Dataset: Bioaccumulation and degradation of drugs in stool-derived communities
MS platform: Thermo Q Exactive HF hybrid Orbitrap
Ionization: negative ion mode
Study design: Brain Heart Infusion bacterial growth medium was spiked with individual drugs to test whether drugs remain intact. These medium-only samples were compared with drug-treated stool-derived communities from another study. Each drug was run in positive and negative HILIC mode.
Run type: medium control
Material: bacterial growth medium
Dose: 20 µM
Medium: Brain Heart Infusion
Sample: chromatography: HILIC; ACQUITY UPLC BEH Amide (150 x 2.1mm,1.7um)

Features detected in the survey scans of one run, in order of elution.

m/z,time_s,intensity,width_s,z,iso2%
244.968,58,3.9e5,5,-,-
157.011,58,3.9e5,5,-,-
231.967,58,3.7e5,2,-,-
256.077,58,2.7e5,3,-,-
408.168,58,2.6e5,2,-,-
391.172,58,2.5e5,4,-,-
232.028,58,2.4e5,5,-,-
316.121,58,9.4e5,5,-,-
88.788,58,9.1e5,3,-,-
89.260,58,8.2e5,3,-,-
144.991,58,5.9e5,71,-,-
71.013,58,4.1e5,8,-,-
207.050,58,3.8e5,3,-,-
302.065,58,3.4e5,3,-,-
146.082,58,3.3e5,4,-,-
92.995,58,3.1e5,15,-,-
217.012,58,2.1e5,3,-,-
68.995,58,1.5e6,20,-,-
263.125,58,5.6e5,4,-,-
229.033,58,5.4e5,3,-,-
176.997,58,4.4e5,41,-,-
265.093,58,4.1e5,6,-,-
315.125,58,2.8e5,4,-,-
219.101,58,2.4e5,3,-,-
137.994,58,2.0e5,4,-,-
186.045,59,1.2e6,6,-,-
260.970,59,7.9e5,4,-,-
290.034,59,5.4e5,6,-,-
226.108,59,3.0e5,11,-,-
258.008,59,2.5e5,7,-,-
98.024,59,9.5e5,4,-,-
99.925,59,3.8e5,8,-,-
79.956,59,3.0e5,7,-,-
395.149,59,2.8e5,4,-,-
191.014,59,2.3e5,6,-,-
321.167,59,2.2e5,3,-,-
269.034,60,2.9e5,12,-,-
298.177,60,2.3e5,12,-,-
112.963,60,2.8e5,8,-,-
231.012,60,6.7e5,8,-,-
392.204,60,6.6e5,5,-,-
257.947,60,5.9e5,7,-,-
341.088,60,4.5e5,5,-,-
122.975,60,4.2e5,9,-,-
260.024,60,2.9e5,4,-,-
255.026,60,2.4e5,6,-,-
392.177,60,1.8e5,9,-,-
354.204,61,1.2e6,16,1,-
347.194,61,7.7e5,3,-,-
235.046,61,7.2e5,4,-,-
345.094,61,5.6e5,4,-,-
118.045,61,4.8e5,7,-,-
209.004,61,3.3e5,11,-,-
263.044,61,2.6e5,5,-,-
116.664,61,1.1e6,7,-,-
117.375,61,1.1e6,6,-,-
220.065,61,6.0e5,9,-,-
165.022,61,6.0e5,14,-,-
472.230,61,5.7e5,4,-,-
182.118,61,3.6e5,12,-,-
287.958,61,3.1e5,2,-,-
313.102,61,3.0e5,4,-,-
216.944,62,1.5e6,5,-,-
131.090,62,8.2e5,7,-,-
273.002,62,5.6e5,4,-,-
209.069,62,4.2e5,5,-,-
120.026,62,4.1e5,5,-,-
236.089,62,3.9e5,4,-,-
292.123,62,3.3e5,4,-,-
305.023,62,3.0e5,10,-,-
283.130,62,2.8e5,10,-,-
356.048,62,2.3e5,4,-,-
244.119,62,2.2e5,2,-,-
409.246,62,1.2e6,17,1,-
390.180,62,4.3e5,10,-,-
449.204,62,3.7e5,4,-,-
258.031,62,3.3e5,2,-,-
179.997,62,3.0e5,5,-,-
299.016,62,2.7e5,3,-,-
100.003,62,2.7e5,6,-,-
118.462,62,2.4e5,4,-,-
257.054,62,2.1e5,4,-,-
273.073,62,4.2e5,4,-,-
185.006,62,3.4e5,5,-,-
287.086,62,3.2e5,4,-,-
227.067,62,2.8e5,4,-,-
458.215,62,2.6e5,6,-,-
200.092,62,1.6e5,19,-,-
128.931,63,8.2e5,7,-,-
271.963,63,4.7e5,6,-,-
274.094,63,2.0e5,4,-,-
388.188,63,1.9e5,5,-,-
343.151,64,1.3e6,8,-,-
152.035,64,5.9e5,5,-,-
365.097,64,3.6e5,5,-,-
425.241,64,1.2e6,9,1,-
226.072,64,1.1e6,6,1,-
399.189,64,1.1e6,3,1,-
501.200,64,5.6e5,3,1,-
231.068,64,2.9e5,2,-,-
